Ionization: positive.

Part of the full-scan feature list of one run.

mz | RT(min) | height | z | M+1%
354.923 | 13.53 | 4.1e0 | - | -
165.987 | 13.55 | 1.5e1 | - | -
270.095 | 13.55 | 1.0e1 | - | -
337.280 | 13.56 | 1.7e1 | - | -
101.508 | 13.56 | 1.1e1 | - | -
112.517 | 13.56 | 3.4e1 | - | -
223.992 | 13.56 | 2.4e1 | - | -
505.252 | 13.57 | 1.4e1 | - | -
138.975 | 13.57 | 1.0e1 | - | -
182.967 | 13.58 | 3.3e1 | - | -
128.955 | 13.58 | 1.1e1 | - | -
113.521 | 13.58 | 6.1e0 | - | -
169.981 | 13.58 | 4.1e0 | - | -
144.981 | 13.59 | 2.1e1 | - | -
137.966 | 13.61 | 1.0e1 | - | -
125.967 | 13.61 | 8.1e0 | - | -
313.901 | 13.61 | 7.9e0 | - | -
140.466 | 13.62 | 4.8e0 | - | -
115.966 | 13.63 | 2.9e1 | - | -
505.261 | 13.63 | 1.3e1 | - | -
172.986 | 13.63 | 4.1e0 | - | -
117.957 | 13.64 | 9.1e0 | - | -
149.026 | 13.64 | 8.1e0 | - | -
186.977 | 13.65 | 3.8e1 | - | -
138.972 | 13.65 | 1.0e1 | - | -
541.189 | 13.66 | 9.1e0 | - | -
239.888 | 13.66 | 4.1e0 | - | -
140.996 | 13.67 | 3.1e1 | - | -
142.989 | 13.67 | 1.6e1 | - | -
185.988 | 13.67 | 7.1e0 | - | -
114.075 | 13.67 | 7.1e0 | - | -
101.957 | 13.67 | 5.2e0 | - | -
158.964 | 13.68 | 2.6e1 | - | -
483.277 | 13.68 | 1.2e1 | - | -
153.957 | 13.68 | 8.3e0 | - | -
927.232 | 13.68 | 5.1e0 | - | -
163.987 | 13.69 | 4.1e0 | - | -
115.966 | 13.70 | 2.7e1 | - | -
154.968 | 13.70 | 1.9e1 | - | -
312.266 | 13.71 | 1.8e1 | - | -
337.272 | 13.71 | 1.5e1 | - | -
102.129 | 13.71 | 1.1e1 | - | -
408.361 | 13.71 | 8.1e0 | - | -
140.961 | 13.72 | 1.1e1 | - | -
263.230 | 13.72 | 5.1e0 | - | -
241.883 | 13.73 | 2.2e1 | - | -
101.508 | 13.74 | 1.4e1 | - | -
244.892 | 13.74 | 8.1e0 | - | -
156.981 | 13.74 | 7.1e0 | - | -
447.251 | 13.75 | 1.6e1 | - | -
284.919 | 13.76 | 1.9e1 | - | -
101.076 | 13.76 | 1.7e1 | - | -
702.535 | 13.76 | 1.0e1 | - | -
144.983 | 13.77 | 1.2e1 | - | -
114.017 | 13.78 | 8.1e0 | - | -
465.260 | 13.78 | 2.6e1 | - | -
137.967 | 13.78 | 8.1e0 | - | -
110.522 | 13.78 | 4.1e0 | - | -
165.988 | 13.79 | 1.8e1 | - | -
399.310 | 13.79 | 1.3e1 | - | -
111.652 | 13.80 | 5.1e0 | - | -
142.999 | 13.81 | 1.5e1 | - | -
791.574 | 13.81 | 4.1e0 | - | -
101.007 | 13.82 | 1.2e1 | - | -
113.518 | 13.83 | 7.1e0 | - | -
141.987 | 13.83 | 4.0e1 | - | -
241.888 | 13.83 | 2.2e1 | - | -
790.589 | 13.83 | 1.4e1 | - | -
117.959 | 13.84 | 1.2e1 | - | -
258.903 | 13.84 | 7.1e0 | - | -
619.438 | 13.85 | 7.1e0 | - | -
224.988 | 13.86 | 5.8e0 | - | -
145.958 | 13.87 | 3.0e1 | - | -
570.458 | 13.87 | 1.3e1 | - | -
141.958 | 13.88 | 1.9e1 | - | -
112.114 | 13.88 | 4.1e0 | - | -
140.996 | 13.89 | 4.0e1 | - | -
165.988 | 13.89 | 2.1e1 | - | -
154.966 | 13.89 | 1.2e1 | - | -
156.997 | 13.89 | 1.0e1 | - | -
128.950 | 13.89 | 1.0e1 | - | -
378.368 | 13.89 | 5.1e0 | - | -
417.249 | 13.89 | 9.6e0 | - | -
138.979 | 13.90 | 1.4e1 | - | -
113.964 | 13.92 | 2.1e1 | - | -
108.962 | 13.92 | 3.0e0 | - | -
399.315 | 13.94 | 5.1e0 | - | -
284.912 | 13.95 | 2.6e1 | - | -
138.976 | 13.95 | 1.0e1 | - | -
117.963 | 13.97 | 1.5e1 | - | -
101.012 | 13.97 | 1.0e1 | - | -
658.510 | 13.98 | 1.2e1 | - | -
154.968 | 14.01 | 1.3e1 | - | -
114.015 | 14.01 | 1.1e1 | - | -
101.008 | 14.01 | 9.1e0 | - | -
182.965 | 14.02 | 4.0e1 | - | -
509.405 | 14.03 | 4.1e0 | - | -
165.991 | 14.04 | 1.9e1 | - | -
614.485 | 14.04 | 1.6e1 | - | -
245.881 | 14.05 | 2.7e1 | - | -
